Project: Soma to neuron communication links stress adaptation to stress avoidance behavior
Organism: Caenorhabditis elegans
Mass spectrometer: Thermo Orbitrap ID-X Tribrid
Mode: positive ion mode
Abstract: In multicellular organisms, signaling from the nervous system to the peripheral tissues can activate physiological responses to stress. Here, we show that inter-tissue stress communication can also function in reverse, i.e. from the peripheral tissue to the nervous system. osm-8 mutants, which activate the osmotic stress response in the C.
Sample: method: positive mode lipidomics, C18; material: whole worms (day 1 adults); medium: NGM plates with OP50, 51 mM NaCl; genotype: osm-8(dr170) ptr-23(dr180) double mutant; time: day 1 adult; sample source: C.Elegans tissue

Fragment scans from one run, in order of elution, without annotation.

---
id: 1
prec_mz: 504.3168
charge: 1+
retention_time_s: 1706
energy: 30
ions:
  74.097: 32
  88.112: 100
  123.081: 44
  206.033: 36
  464.388: 36

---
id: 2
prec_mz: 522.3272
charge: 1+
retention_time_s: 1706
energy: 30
ions:
  81.960: 47
  88.112: 100
  97.064: 79
  99.044: 75
  359.666: 49

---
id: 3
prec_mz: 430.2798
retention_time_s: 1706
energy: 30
ions:
  53.615: 34
  66.330: 32
  66.700: 35
  74.097: 37
  87.744: 34
  88.112: 100
  123.115: 38
  131.178: 39

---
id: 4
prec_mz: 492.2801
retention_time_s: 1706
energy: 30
ions:
  59.060: 71
  63.904: 62
  88.112: 62
  97.064: 100
  193.085: 70
  260.046: 61
  456.267: 65

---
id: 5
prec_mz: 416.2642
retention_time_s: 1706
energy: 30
ions:
  88.112: 100
  113.059: 43
  170.988: 38
  271.925: 42

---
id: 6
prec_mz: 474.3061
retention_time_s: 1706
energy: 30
ions:
  78.969: 62
  88.112: 100
  125.026: 45
  338.729: 45

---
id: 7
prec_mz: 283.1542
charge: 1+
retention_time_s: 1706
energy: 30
ions:
  64.255: 56
  104.992: 100
  108.999: 43

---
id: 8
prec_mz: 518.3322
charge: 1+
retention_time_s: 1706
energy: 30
ions:
  57.945: 100
  65.339: 87
  79.006: 83
  88.112: 95
  88.659: 85
  91.331: 90
  384.646: 85

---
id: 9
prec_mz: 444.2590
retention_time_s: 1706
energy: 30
ions:
  69.870: 37
  88.112: 100
  121.593: 40
  137.606: 41
  195.691: 45
  321.464: 44

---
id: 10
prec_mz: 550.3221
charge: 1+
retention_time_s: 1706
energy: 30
ions:
  93.054: 80
  137.835: 79
  171.015: 90
  270.779: 100

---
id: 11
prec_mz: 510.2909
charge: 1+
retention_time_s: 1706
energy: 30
ions:
  91.771: 100
  98.542: 92
  181.178: 83
  295.048: 90
  316.483: 92

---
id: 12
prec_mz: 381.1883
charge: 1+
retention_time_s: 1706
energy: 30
ions:
  51.655: 65
  52.984: 62
  85.125: 66
  134.671: 66
  381.191: 100

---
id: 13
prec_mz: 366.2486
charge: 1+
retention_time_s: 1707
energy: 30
ions:
  62.532: 87
  63.405: 90
  66.152: 100
  154.704: 94
  283.686: 91

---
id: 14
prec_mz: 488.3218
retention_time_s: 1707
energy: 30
ions:
  52.278: 40
  88.112: 100
  90.871: 35
  102.225: 38

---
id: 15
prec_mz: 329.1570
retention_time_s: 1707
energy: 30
ions:
  163.107: 64
  167.027: 61
  255.120: 68
  324.314: 69
  329.159: 100

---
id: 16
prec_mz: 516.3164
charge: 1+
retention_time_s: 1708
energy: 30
ions:
  79.896: 59
  88.112: 100
  160.031: 55
  447.520: 63

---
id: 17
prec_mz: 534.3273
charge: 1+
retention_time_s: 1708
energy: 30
ions:
  95.774: 65
  101.060: 100
  105.054: 76
  106.880: 89
  153.631: 87

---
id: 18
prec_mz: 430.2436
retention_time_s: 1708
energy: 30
ions:
  59.061: 35
  70.977: 31
  88.112: 100
  126.836: 36
  175.172: 34
  207.805: 33
  403.972: 42

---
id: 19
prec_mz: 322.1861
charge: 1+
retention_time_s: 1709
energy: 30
ions:
  57.033: 100
  99.044: 100
  113.060: 97
  267.091: 78
  307.098: 79

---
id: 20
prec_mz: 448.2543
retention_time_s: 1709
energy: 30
ions:
  88.112: 100
  97.064: 36
  98.027: 34
  99.044: 35
  263.102: 25

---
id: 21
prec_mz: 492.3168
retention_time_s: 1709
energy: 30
ions:
  59.060: 58
  74.096: 69
  88.112: 61
  99.044: 100
  105.122: 48
  123.080: 57
  201.821: 50

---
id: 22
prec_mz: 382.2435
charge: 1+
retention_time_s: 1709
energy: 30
ions:
  50.939: 85
  89.107: 79
  108.886: 82
  376.111: 100

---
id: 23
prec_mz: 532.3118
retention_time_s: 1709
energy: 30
ions:
  80.032: 46
  88.112: 100
  192.955: 41
  193.037: 49

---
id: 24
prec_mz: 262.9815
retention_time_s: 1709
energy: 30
ions:
  61.063: 20
  61.860: 18
  104.992: 100
  127.411: 24
  132.139: 25

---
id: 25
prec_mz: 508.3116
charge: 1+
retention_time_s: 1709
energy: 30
ions:
  59.060: 86
  99.016: 83
  287.903: 75
  465.739: 100

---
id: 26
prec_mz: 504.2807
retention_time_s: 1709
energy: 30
ions:
  77.002: 46
  88.112: 100
  99.044: 60
  123.080: 58
  352.078: 46

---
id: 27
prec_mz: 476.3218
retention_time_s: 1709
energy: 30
ions:
  59.060: 72
  74.096: 77
  88.112: 100
  97.064: 87
  99.044: 83

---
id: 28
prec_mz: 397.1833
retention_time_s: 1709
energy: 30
ions:
  61.999: 100
  65.119: 87
  72.750: 91
  149.527: 79
  165.381: 89

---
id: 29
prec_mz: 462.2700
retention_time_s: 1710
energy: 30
ions:
  88.112: 100
  97.065: 75
  118.738: 40
  158.678: 40
  162.420: 42
  189.004: 43

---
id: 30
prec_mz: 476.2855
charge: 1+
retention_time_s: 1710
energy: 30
ions:
  74.096: 100
  87.950: 61
  88.112: 69
  97.064: 65
  113.060: 71
  282.311: 69
  337.878: 61
